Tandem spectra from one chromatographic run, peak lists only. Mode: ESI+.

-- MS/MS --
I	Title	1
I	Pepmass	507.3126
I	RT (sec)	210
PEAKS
86.0483|21
120.0400|13
136.0373|12
148.0372|12
152.0735|10
158.0839|36
168.0684|10
195.0586|26
221.1016|11
233.1417|30
235.1213|100
236.1217|12
263.1199|16
392.2399|13
394.2258|16
504.1961|25
504.2328|23
504.2881|10
505.2138|26
505.2836|14
505.3339|45
507.3130|66

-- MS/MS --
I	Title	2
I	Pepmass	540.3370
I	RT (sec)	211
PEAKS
86.0482|100
87.0507|7
120.0404|4
132.0632|3
155.0480|6
183.0457|8
195.0586|5
199.1530|13
227.1507|6
245.1638|18
246.1662|3
268.1455|13
269.1485|3
296.1429|30
297.1458|6
381.2388|12
382.2444|4
409.2341|14
537.2521|4
538.2242|5

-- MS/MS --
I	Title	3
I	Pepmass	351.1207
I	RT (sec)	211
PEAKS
80.9833|4
119.0077|20
120.0123|3
120.0389|4
147.0083|100
148.0108|9
160.0415|3
161.0382|3
162.0595|3
188.0388|4
190.0592|3
217.0702|4
226.0600|4
240.0787|3
280.1158|7
306.0996|3
308.1069|4
334.0928|3
336.1071|4
349.1092|3
349.1465|7
351.1181|4

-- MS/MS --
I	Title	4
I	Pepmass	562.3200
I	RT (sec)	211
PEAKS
86.0484|9
110.0269|16
120.0395|6
151.0877|10
163.0056|9
183.1176|7
195.0589|7
207.0858|62
208.0891|9
211.1178|6
227.0897|9
245.0900|54
246.0948|6
267.1146|7
336.1382|18
358.1856|18
449.2293|58
450.2308|10
559.2509|10
560.2212|12
560.2573|13
562.3210|100

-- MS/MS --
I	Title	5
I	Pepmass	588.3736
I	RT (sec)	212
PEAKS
70.0125|16
86.0478|19
120.0406|29
183.1193|21
195.0567|9
211.1174|23
217.1076|73
218.1119|12
226.0944|16
229.1305|46
233.1418|10
245.1055|100
246.1073|17
253.1358|11
358.1998|44
359.1993|10
585.2633|25
585.3179|10
586.2321|20
586.2654|24
586.3510|11
588.3781|12

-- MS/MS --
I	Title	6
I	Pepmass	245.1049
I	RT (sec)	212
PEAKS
117.0153|29
118.0226|39
121.0368|30
132.0414|34
135.0544|45
146.0245|30
148.0385|30
160.0422|40
170.0293|25
172.0786|32
174.0609|53
187.0678|27
188.0426|28
200.0806|28
201.0749|28
202.0596|26
228.0764|30
229.0719|58
229.1086|25
230.0825|29
243.0903|100
245.1049|68

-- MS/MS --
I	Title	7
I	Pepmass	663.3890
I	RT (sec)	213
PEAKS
70.0124|4
114.0865|5
120.0397|3
136.0372|4
166.0900|10
183.1180|5
194.0887|14
211.1164|3
228.1472|7
298.1554|4
313.1751|8
326.1545|3
341.1730|3
408.2197|9
436.2161|4
568.3465|7
618.3600|4
660.2440|3
660.3250|5
661.2918|9
661.3554|6
663.3897|100

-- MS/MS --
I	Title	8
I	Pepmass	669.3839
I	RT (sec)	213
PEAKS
86.0478|100
110.0282|19
120.0381|25
136.0377|28
170.1221|15
183.1223|14
184.0762|16
245.1638|39
284.1040|17
312.1003|65
313.1115|14
397.1977|86
398.2004|21
425.1959|85
426.1979|22
538.2871|14
666.2380|21
666.3188|31
666.3795|27
667.2484|28
667.2979|31
667.3828|23

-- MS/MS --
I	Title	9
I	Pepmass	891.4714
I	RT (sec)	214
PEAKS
86.0476|9
120.0397|14
136.0387|5
156.0415|7
182.0506|7
199.0804|6
227.0786|43
311.1071|6
362.1585|7
372.1795|23
390.1546|14
407.1840|33
408.1685|100
409.1718|24
457.2747|7
485.2716|14
562.3226|9
888.3336|7
888.4825|12
889.3734|7
889.4548|14
889.5476|55

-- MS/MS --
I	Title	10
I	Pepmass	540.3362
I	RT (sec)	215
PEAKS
86.0479|100
87.0506|6
120.0392|6
132.0622|5
140.1060|19
155.0448|5
183.0459|11
195.0589|13
199.1516|20
207.0855|43
226.0931|16
227.1518|8
245.1626|30
268.1443|15
296.1415|33
297.1443|6
339.1863|6
381.2390|21
409.2343|14
410.2384|6
537.2100|8
538.2405|13

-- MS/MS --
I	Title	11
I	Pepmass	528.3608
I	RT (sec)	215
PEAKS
86.0474|9
120.0401|8
154.0876|83
155.0913|10
170.1585|8
171.1170|100
172.1219|9
195.0582|16
200.0423|7
227.0779|6
255.0866|6
282.1255|14
305.2023|8
306.1911|6
323.2181|25
324.2172|8
341.2290|22
445.1465|12
463.1580|8
525.2292|9
526.2225|16
526.3165|7

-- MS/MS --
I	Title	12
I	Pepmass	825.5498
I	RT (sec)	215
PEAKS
86.0483|19
163.0063|20
183.1184|43
211.1177|77
245.1622|15
272.1385|17
282.1646|16
310.1966|60
393.2379|51
411.2503|53
412.2489|16
492.3126|45
510.3274|43
563.3519|20
581.3625|72
582.3644|21
694.4512|32
822.3573|21
822.4140|28
823.3708|29
823.4141|28
825.5511|100

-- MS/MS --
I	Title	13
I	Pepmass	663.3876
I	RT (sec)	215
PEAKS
80.9837|12
86.0476|35
120.0413|11
142.0486|11
163.0041|13
166.0893|25
183.1186|20
194.0895|14
211.1186|13
228.1445|11
329.1652|12
338.1935|52
408.2161|17
423.2892|27
451.2842|59
452.2889|14
550.3551|16
660.3070|21
660.3957|12
661.2784|23
661.3298|22
663.3864|100

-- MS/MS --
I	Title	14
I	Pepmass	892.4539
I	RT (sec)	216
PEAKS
86.0485|12
120.0394|15
199.0799|12
227.0780|36
293.0945|6
311.1083|5
344.1768|5
372.1805|19
373.1847|5
390.1584|7
407.1827|16
408.1679|100
409.1682|23
457.2751|9
485.2709|8
521.2630|5
562.3177|9
889.5455|38
890.3365|5
890.4435|8
890.5493|30
892.4590|7

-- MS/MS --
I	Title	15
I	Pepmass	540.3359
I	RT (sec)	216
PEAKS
86.0481|100
87.0521|5
132.0630|5
140.1061|6
155.0459|7
183.0470|5
195.0582|6
199.1528|16
207.0856|15
226.0918|8
227.1501|7
245.1633|38
246.1655|5
268.1464|11
269.1491|3
296.1429|22
297.1462|5
298.1570|4
381.2388|10
409.2354|7
538.2382|6
538.2939|3

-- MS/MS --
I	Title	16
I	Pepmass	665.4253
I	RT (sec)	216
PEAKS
86.0482|74
87.0523|5
116.0287|14
185.1351|12
197.0996|4
199.1523|11
213.1340|9
215.1133|22
227.1500|7
310.1966|26
311.2005|6
338.1934|100
339.1961|20
423.2880|56
424.2904|13
451.2843|91
452.2884|23
453.2893|4
522.3598|4
550.3581|21
551.3616|6
663.3884|14

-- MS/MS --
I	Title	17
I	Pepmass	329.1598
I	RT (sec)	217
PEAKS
91.0059|11
95.0028|15
121.0240|10
123.0040|23
131.0453|10
137.0228|43
147.0081|17
147.0488|10
161.0259|21
161.0613|13
201.0659|12
204.0751|10
213.0653|13
233.0730|10
235.0860|11
249.1066|12
267.1176|16
269.1325|10
293.1371|20
310.0918|11
327.1528|14
329.1609|100

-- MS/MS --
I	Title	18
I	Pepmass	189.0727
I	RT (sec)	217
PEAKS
95.0025|12
107.0160|40
108.0243|34
115.0114|19
117.0146|16
118.0238|16
119.0192|14
130.0246|25
131.0252|27
132.0285|31
134.0206|17
145.0404|100
146.0264|22
146.0482|86
147.0313|34
147.0546|36
148.0764|13
159.0579|12
160.0431|24
161.0744|22
162.0565|23
189.0722|59

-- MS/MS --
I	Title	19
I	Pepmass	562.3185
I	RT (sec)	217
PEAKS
86.0483|7
110.0291|10
120.0410|10
163.0058|6
172.0773|6
176.0383|6
194.0863|7
195.0594|7
197.0981|7
226.0961|13
227.1152|6
267.1127|7
318.1256|6
336.1358|18
403.2206|7
449.2293|55
450.2328|11
451.2385|6
559.2434|14
559.2904|10
560.2303|21
562.3197|100

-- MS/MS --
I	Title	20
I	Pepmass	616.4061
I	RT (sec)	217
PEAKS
86.0478|11
98.0511|100
120.0397|18
150.0558|16
214.0832|13
215.1282|38
245.1424|61
271.1244|32
272.1291|11
273.1395|81
274.1425|14
386.2332|49
387.2353|16
477.9812|10
485.3059|36
486.3073|15
540.0055|15
613.2439|16
613.3158|11
614.2407|23
614.2805|21
616.4072|49

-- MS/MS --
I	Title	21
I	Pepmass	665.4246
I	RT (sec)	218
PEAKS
86.0480|99
116.0290|19
166.0902|13
176.0390|8
185.1349|14
194.0903|17
199.1521|14
213.1342|12
215.1133|25
227.1501|10
229.1308|16
310.1965|24
326.2291|10
338.1935|100
339.1976|18
423.2885|55
424.2952|10
451.2855|94
452.2878|27
550.3589|20
569.3357|10
663.3875|25

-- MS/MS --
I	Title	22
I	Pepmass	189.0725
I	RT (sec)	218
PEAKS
95.0023|16
107.0164|19
108.0240|9
118.0238|13
121.0361|19
130.0264|8
131.0218|34
132.0296|29
134.0211|9
144.0457|13
145.0398|100
146.0473|93
147.0323|15
147.0546|58
148.0385|9
159.0594|10
160.0406|12
161.0737|15
171.0588|9
174.0512|10
187.0580|8
189.0729|69

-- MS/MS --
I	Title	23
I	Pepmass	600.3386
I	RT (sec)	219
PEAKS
86.0476|23
116.0287|21
117.0336|4
120.0396|100
121.0426|11
183.1183|3
195.0578|3
197.1015|12
225.0975|5
229.1305|11
233.1407|6
259.1218|4
344.1842|8
372.1800|26
373.1817|7
457.2716|4
485.2736|3
597.2502|5
597.3054|5
598.2313|8
598.2758|7
598.3121|8

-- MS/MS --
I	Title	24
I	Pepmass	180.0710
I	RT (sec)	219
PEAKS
104.0034|3
109.0109|5
117.0163|3
118.0246|9
119.0324|7
122.0196|4
124.0344|8
130.0269|3
133.0136|25
134.0215|11
134.0582|4
137.0336|3
138.0182|4
146.0246|15
147.0318|100
148.0354|9
150.0582|4
151.0314|3
151.0506|3
162.0578|48
163.0638|3
180.0711|16

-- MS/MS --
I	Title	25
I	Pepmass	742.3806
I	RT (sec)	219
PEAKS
86.0484|65
120.0396|38
136.0375|29
183.1201|20
212.0766|30
230.0906|19
240.0775|21
283.1488|21
316.1705|26
338.1935|100
339.1969|27
359.1595|81
360.1636|22
405.1682|46
409.2338|32
472.2520|24
518.2562|45
739.2745|19
739.3538|20
740.3222|29
740.3997|31
742.3732|30

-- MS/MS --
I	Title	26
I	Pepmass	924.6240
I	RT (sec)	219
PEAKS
197.1001|12
211.1175|11
310.1960|45
381.2755|9
393.2390|13
409.2725|28
411.2505|12
484.3090|8
492.3126|25
510.3253|41
511.3280|8
581.3661|17
591.3859|25
592.3870|8
609.3973|28
610.4006|11
680.4372|54
681.4408|23
694.4542|9
793.5253|32
794.5276|14
924.6237|100

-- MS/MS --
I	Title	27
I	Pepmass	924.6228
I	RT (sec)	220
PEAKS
197.1003|15
211.1172|15
310.1968|59
311.1996|10
381.2733|12
393.2391|16
409.2709|32
411.2492|17
492.3142|36
493.3166|10
510.3246|44
511.3259|11
581.3683|20
591.3846|30
609.3972|38
610.3979|12
680.4368|60
681.4404|21
694.4541|10
793.5248|37
794.5251|15
924.6226|100

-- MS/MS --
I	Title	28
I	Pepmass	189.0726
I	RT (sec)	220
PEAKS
95.0022|19
107.0161|13
118.0228|15
121.0346|9
131.0202|19
132.0321|24
133.0384|10
134.0220|7
144.0437|8
145.0394|100
146.0465|75
147.0334|17
147.0545|36
148.0405|9
160.0425|10
161.0480|7
161.0726|9
162.0603|7
170.0505|8
174.0468|10
187.0600|12
189.0731|77

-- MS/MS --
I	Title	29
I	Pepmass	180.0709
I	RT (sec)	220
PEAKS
79.0051|9
91.0072|11
98.9284|9
108.0010|10
109.0079|22
118.0236|17
120.0032|11
121.0364|10
132.0036|9
133.0145|55
134.0199|24
135.0278|9
137.0299|12
146.0241|45
147.0317|100
148.0385|15
149.0485|20
150.0547|12
162.0580|63
163.0616|9
178.0916|14
180.0710|24

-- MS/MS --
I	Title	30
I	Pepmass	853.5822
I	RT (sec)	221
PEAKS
86.0482|18
98.0509|28
211.1170|11
211.1534|32
237.1377|31
239.1533|34
338.2293|53
421.2728|19
439.2852|70
440.2860|15
520.3444|41
538.3584|53
539.3629|24
609.3975|100
610.4026|35
722.4854|47
723.4873|18
850.4819|38
851.3749|21
851.4269|14
851.4869|25
853.5833|74

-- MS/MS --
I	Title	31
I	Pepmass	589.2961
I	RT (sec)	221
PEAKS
70.0123|3
86.0477|6
120.0397|6
168.0720|5
183.1197|4
184.0697|5
195.0580|3
195.1588|3
196.0697|4
217.1080|7
245.1037|8
248.1063|2
251.1544|4
287.0922|6
314.1967|4
358.2000|4
477.2608|4
570.2175|2
586.2455|5
586.2781|5
587.2440|7
589.2975|100

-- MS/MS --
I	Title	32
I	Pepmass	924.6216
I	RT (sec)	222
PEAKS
197.1007|16
211.1166|20
310.1963|55
326.2266|16
377.1729|16
393.2392|16
409.2709|34
411.2503|15
439.3207|16
492.3120|32
510.3251|49
511.3267|14
581.3701|19
591.3862|28
609.3958|35
610.4021|14
680.4361|57
681.4402|20
793.5252|30
794.5257|15
922.5094|18
924.6220|100

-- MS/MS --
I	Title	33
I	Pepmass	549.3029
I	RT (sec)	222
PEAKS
84.9798|18
85.0157|21
86.0472|8
96.9817|9
108.9857|8
120.0394|8
126.9988|24
145.0121|14
184.0440|12
207.0857|8
211.1219|12
229.0830|33
239.1543|20
247.0950|100
248.0977|13
267.1549|9
285.1661|46
286.1694|7
546.2073|11
546.2800|7
547.2467|9
547.3411|11

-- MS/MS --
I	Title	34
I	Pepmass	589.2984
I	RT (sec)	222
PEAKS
80.9835|2
86.0478|5
120.0396|2
123.9987|3
136.0367|2
151.0410|1
184.0726|2
195.0583|1
211.1158|2
217.1041|2
229.1302|1
245.1053|6
247.0996|1
284.0817|3
287.0917|9
358.2022|1
586.2326|3
586.2773|3
586.3201|2
587.2432|4
587.2974|4
589.2980|100

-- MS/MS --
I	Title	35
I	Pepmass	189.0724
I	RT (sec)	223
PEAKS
79.9994|11
91.0061|15
95.0046|17
107.0179|31
118.0240|14
122.0188|14
130.0254|22
131.0206|26
133.0355|23
144.0448|24
145.0396|100
146.0256|13
146.0487|96
147.0538|45
148.0441|15
159.0578|23
160.0420|20
161.0735|19
162.0594|16
172.0476|13
174.0500|23
189.0727|91

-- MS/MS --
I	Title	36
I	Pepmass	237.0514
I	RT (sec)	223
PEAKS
107.0295|9
112.9814|20
120.0415|12
127.0004|13
131.0465|11
134.0593|12
136.0357|9
136.0738|51
138.0536|9
148.0766|68
150.0424|22
154.9989|100
164.0353|11
172.0428|9
176.0755|42
192.0711|22
194.0871|31
206.0775|20
207.0382|13
218.0933|22
235.0733|21
235.1241|13

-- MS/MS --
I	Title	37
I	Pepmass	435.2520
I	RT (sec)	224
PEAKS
86.0471|3
95.9988|2
116.0293|9
120.0405|2
151.0876|38
152.0924|4
176.0393|2
179.0876|8
195.0601|3
207.0856|100
208.0885|12
222.0850|7
229.1294|4
289.1692|2
292.1842|9
335.1791|29
336.1828|4
433.1731|3
433.2112|2
433.2706|3
435.2566|6

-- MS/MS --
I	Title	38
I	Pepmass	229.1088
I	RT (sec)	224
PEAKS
97.0302|6
103.0087|13
105.0257|94
106.0290|14
107.0320|4
110.0045|19
125.0312|100
126.0342|4
133.0370|5
146.0600|5
151.0511|5
156.0476|6
160.0438|6
161.0351|22
172.0418|4
182.0667|6
185.0537|6
186.0637|7
197.0531|5
210.0660|5
227.0464|4
229.1076|24

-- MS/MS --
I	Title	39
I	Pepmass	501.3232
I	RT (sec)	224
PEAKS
80.9838|15
86.0484|61
137.0214|13
144.0652|11
157.0990|20
158.0833|100
159.0875|11
177.0249|11
186.0830|90
188.0406|10
195.0598|29
211.1171|16
214.0989|22
216.0744|13
231.0838|10
244.0729|20
257.1294|39
334.0896|10
401.1595|12
498.2245|18
499.1947|32
499.2514|17

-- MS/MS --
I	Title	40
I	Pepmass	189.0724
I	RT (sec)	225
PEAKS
91.0072|41
95.0033|25
107.0163|12
115.0133|12
117.0248|12
118.0235|16
121.0354|20
130.0263|22
131.0237|16
132.0294|20
132.0418|25
133.0154|13
145.0395|94
146.0471|61
147.0302|19
147.0542|45
148.0160|12
149.0241|15
159.0583|21
160.0406|14
174.0467|27
189.0730|100

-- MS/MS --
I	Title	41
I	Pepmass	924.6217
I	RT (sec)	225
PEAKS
197.1004|11
211.1193|11
310.1964|40
326.2310|12
377.1709|13
381.2752|9
393.2413|8
409.2720|22
411.2513|11
439.3209|17
492.3155|17
510.3252|35
511.3273|9
552.4084|10
581.3638|12
591.3898|17
609.3977|24
680.4374|39
681.4384|15
793.5267|25
794.5272|13
924.6234|100

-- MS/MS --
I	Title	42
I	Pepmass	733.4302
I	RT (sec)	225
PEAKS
120.0394|9
136.0390|5
148.0399|11
163.0056|5
211.1181|6
214.0808|6
229.1315|11
233.1412|24
234.1425|5
235.1202|20
261.1373|12
263.1167|9
361.1673|5
389.1618|6
434.2545|13
620.3383|6
730.2839|10
730.3488|10
730.4147|6
731.2749|7
731.3657|13
733.4324|100

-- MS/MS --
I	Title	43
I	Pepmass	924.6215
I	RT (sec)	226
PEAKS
86.0488|10
197.0992|16
211.1191|17
310.1959|48
326.2271|19
371.2149|10
377.1710|20
381.2741|12
393.2385|16
409.2715|23
439.3206|16
492.3112|19
510.3238|36
552.4124|10
581.3643|14
591.3868|17
609.3990|29
680.4368|44
681.4406|14
793.5262|25
794.5299|11
924.6227|100

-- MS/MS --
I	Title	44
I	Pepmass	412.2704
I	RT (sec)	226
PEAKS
70.0126|36
80.9838|6
86.0484|9
95.9975|10
120.0391|6
152.0732|6
154.0881|100
155.0923|11
182.0869|77
183.0898|18
183.1190|8
195.0586|13
246.1258|6
312.1085|7
353.1269|6
368.1497|6
392.1425|8
394.1503|6
410.1539|15
410.1898|17
410.2440|9
412.2750|9

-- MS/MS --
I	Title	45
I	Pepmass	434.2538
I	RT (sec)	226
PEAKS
86.0490|7
95.9984|7
116.0287|7
120.0398|7
136.0389|7
151.0875|19
165.0703|8
179.0871|8
195.0576|10
204.0728|8
207.0871|56
208.0891|11
222.0851|31
235.1577|9
289.1700|8
335.1791|100
336.1827|23
390.1606|7
432.1766|19
432.2121|17
432.3030|10
434.2558|65

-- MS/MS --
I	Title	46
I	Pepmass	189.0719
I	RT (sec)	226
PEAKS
95.0018|13
107.0160|14
107.9996|18
115.0136|17
117.0277|12
131.0282|16
132.0314|18
133.0143|19
134.0208|13
144.0435|14
145.0397|67
146.0236|30
146.0458|55
147.0313|23
147.0545|41
148.0403|16
161.0712|14
163.0435|11
172.0466|17
173.0380|11
175.0705|11
189.0721|100

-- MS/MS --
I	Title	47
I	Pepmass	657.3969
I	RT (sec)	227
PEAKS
70.0127|23
86.0481|10
120.0392|12
158.0840|9
183.1185|71
184.1219|13
195.0595|13
211.1180|42
217.1083|33
228.1464|100
229.1456|11
245.1050|32
281.1310|10
283.1461|75
284.1503|12
430.2242|16
472.2856|18
654.2982|14
654.3641|9
655.2647|14
655.3181|14
655.3896|8

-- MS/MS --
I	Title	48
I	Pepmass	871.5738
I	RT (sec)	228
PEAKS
86.0482|9
155.0462|7
185.1359|6
213.1337|31
227.1522|17
319.1603|5
320.1453|49
321.1475|9
326.2292|75
327.2336|14
340.2456|20
390.1572|9
411.3253|13
433.2377|13
439.3203|100
440.3221|26
453.3373|13
524.4136|12
552.4091|50
553.4135|21
869.4174|6
871.5690|12

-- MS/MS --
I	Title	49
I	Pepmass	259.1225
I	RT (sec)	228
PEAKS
98.9307|43
121.0349|23
135.0546|26
136.0360|20
136.0617|20
149.0708|73
159.0472|22
163.0903|100
174.0604|21
176.0388|22
177.0461|27
200.0763|23
201.0735|44
214.0566|19
215.0643|29
229.0716|48
242.0919|26
243.0899|69
244.0976|65
257.0669|24
257.1071|36
259.1222|96

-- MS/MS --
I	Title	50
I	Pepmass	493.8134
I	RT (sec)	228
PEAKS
80.9841|29
86.0479|96
120.0392|29
128.1043|97
132.0628|39
138.0190|24
152.0730|24
157.1009|24
180.0707|40
195.0603|38
196.0628|28
233.1038|48
235.1204|23
245.1639|51
251.1152|21
263.1901|22
293.1664|31
474.1935|25
491.2096|79
491.2883|47
492.2104|100
492.2360|98

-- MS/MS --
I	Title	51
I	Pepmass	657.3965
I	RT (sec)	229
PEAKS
86.0481|43
120.0388|41
136.0373|28
183.1197|66
195.0582|39
211.1178|48
217.1079|25
228.1459|88
229.1299|28
235.1227|22
245.1019|27
281.1299|36
283.1474|100
286.1745|31
296.1424|27
324.1084|22
472.2913|21
654.2444|32
654.3561|29
655.2530|39
655.3450|48
655.4222|17

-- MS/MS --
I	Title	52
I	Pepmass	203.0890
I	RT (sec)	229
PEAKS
95.0035|11
117.0146|9
118.0228|12
121.0352|100
122.0396|16
130.0251|11
131.0305|9
132.0406|11
144.0446|10
145.0392|51
146.0239|13
146.0473|31
147.0322|14
158.0517|9
159.0578|79
160.0435|16
160.0654|54
161.0503|12
161.0735|32
162.0569|10
175.0887|10
203.0906|70

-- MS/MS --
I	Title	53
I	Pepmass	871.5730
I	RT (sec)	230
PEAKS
86.0477|7
155.0474|5
185.1344|5
199.1521|5
213.1337|31
227.1514|19
281.2025|9
320.1450|58
321.1487|11
326.2283|86
327.2316|16
340.2456|20
394.2959|6
411.3256|16
433.2376|17
439.3203|100
440.3234|21
453.3365|14
524.4128|11
552.4099|52
553.4149|13
871.5703|10

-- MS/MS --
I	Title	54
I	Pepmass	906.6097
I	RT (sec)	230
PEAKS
150.0553|20
211.1174|30
291.1514|16
292.1837|18
310.1953|66
381.2772|15
390.2289|20
393.2396|58
394.2424|15
409.2721|33
491.2845|28
492.3131|88
493.3150|35
572.3415|24
590.3544|24
591.3842|61
592.3856|16
661.3932|35
662.4177|35
774.4786|16
775.5038|21
906.6111|100

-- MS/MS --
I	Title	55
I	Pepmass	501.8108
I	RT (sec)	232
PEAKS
80.9833|16
86.0479|100
120.0409|23
132.0637|39
149.0692|13
152.0724|28
157.0987|28
180.0716|29
185.0999|18
195.0605|38
211.1179|20
244.0742|13
245.1638|32
277.1366|18
293.1676|15
390.2240|16
487.2834|14
489.2979|18
499.2202|34
499.2766|20
500.2038|45
500.2650|29

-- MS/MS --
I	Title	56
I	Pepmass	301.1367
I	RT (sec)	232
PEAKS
83.0106|4
103.0095|5
105.0255|12
111.0491|6
137.0328|9
138.0409|14
146.0603|7
151.0457|4
152.0588|5
153.0671|100
154.0703|9
174.0607|4
186.0601|4
189.0696|5
192.0714|6
229.1458|6
254.0975|7
257.1415|13
282.0949|4
284.1107|4
299.1263|4
301.1383|16

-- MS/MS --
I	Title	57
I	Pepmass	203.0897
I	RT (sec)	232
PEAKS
79.9996|16
80.9842|16
91.0060|42
116.0177|18
118.0243|16
121.0348|56
122.0401|18
129.0300|25
131.0465|29
135.0531|48
144.0196|18
145.0358|41
146.0494|19
147.0305|20
159.0568|65
160.0440|29
160.0643|49
161.0478|22
161.0746|18
184.0445|32
187.0453|19
203.0894|100

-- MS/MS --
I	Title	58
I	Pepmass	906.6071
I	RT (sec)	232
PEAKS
197.0992|11
211.1165|16
292.1848|37
310.1970|42
390.2285|15
393.2403|34
409.2697|19
491.2799|13
492.3115|47
493.3144|15
572.3414|14
590.3561|17
591.3823|35
592.3843|10
661.3928|25
662.4211|31
663.4228|12
775.5129|13
903.4553|11
903.4996|10
904.5012|11
906.6088|100

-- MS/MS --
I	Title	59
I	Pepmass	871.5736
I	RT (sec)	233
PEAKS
86.0485|25
120.0388|18
213.1323|26
227.1479|16
320.1458|60
326.2289|100
327.2286|15
340.2462|20
341.2302|17
357.1877|10
411.3226|16
433.2372|17
439.3219|93
440.3231|20
453.3370|12
552.4100|50
553.4110|14
868.3370|10
868.4735|18
869.4102|13
869.5206|11
871.5688|14

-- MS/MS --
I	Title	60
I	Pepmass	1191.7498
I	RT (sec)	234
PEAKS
211.1162|8
310.1969|21
393.2357|9
409.2697|12
492.3110|15
510.3260|21
581.3610|15
583.3422|12
591.3873|16
609.3971|26
610.3965|10
680.4366|32
681.4381|14
682.4283|8
783.4661|9
793.5246|37
794.5245|19
807.5389|7
906.6086|24
907.6110|14
1188.5789|8
1191.7483|100

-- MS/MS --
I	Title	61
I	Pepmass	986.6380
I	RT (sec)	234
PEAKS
120.0394|2
136.0397|2
138.0893|3
163.0036|3
183.1236|3
184.0776|2
229.1307|6
245.0901|2
293.1692|3
320.1474|2
364.2400|2
473.2632|2
493.3029|4
505.2992|3
555.3716|3
983.3718|3
983.4683|5
983.5189|5
984.3834|2
984.4503|6
984.5210|5
986.6400|100

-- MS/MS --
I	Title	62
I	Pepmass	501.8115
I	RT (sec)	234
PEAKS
86.0479|88
120.0407|26
132.0630|26
137.0222|14
140.0687|19
151.0393|16
157.0980|55
168.0682|45
177.0685|15
180.0716|27
185.0972|27
195.0582|45
239.1158|45
245.1624|44
262.1329|15
279.1120|30
316.2054|15
346.1952|16
392.2070|100
499.1775|29
499.2236|49
500.1803|58

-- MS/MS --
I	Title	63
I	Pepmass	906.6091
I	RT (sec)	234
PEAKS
86.0483|17
150.0558|17
229.1300|16
292.1837|36
310.1945|33
393.2406|29
473.2704|15
491.2838|15
492.3088|41
493.3282|22
572.3428|18
590.3581|20
591.3835|29
592.3962|21
661.3966|31
662.4204|23
663.4471|23
776.5338|17
903.4795|25
904.4099|20
904.4963|19
906.6096|100

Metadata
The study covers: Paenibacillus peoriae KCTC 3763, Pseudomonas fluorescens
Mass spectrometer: impact HD
Study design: Bacterial strains (Paenibacillus peoriae, Pseudomonas fluorescens and an unknown Paenibacillus) were grown on ground coffee and sampled over a time course of 0 to 7 days. Coffee without inoculum serves as a matrix control.
Preparation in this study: Extraction with 50% methanol-water; UPLC with Kinetex 1.7 um C18 column (50x2.1 mm); Bruker Maxis Impact Q-TOF, ESI positive mode, MS/MS.
Material: ground coffee culture extract
Time: day 4
Extract: 50% methanol in water
Study: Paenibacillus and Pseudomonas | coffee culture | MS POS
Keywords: Coffee, Microbial culture
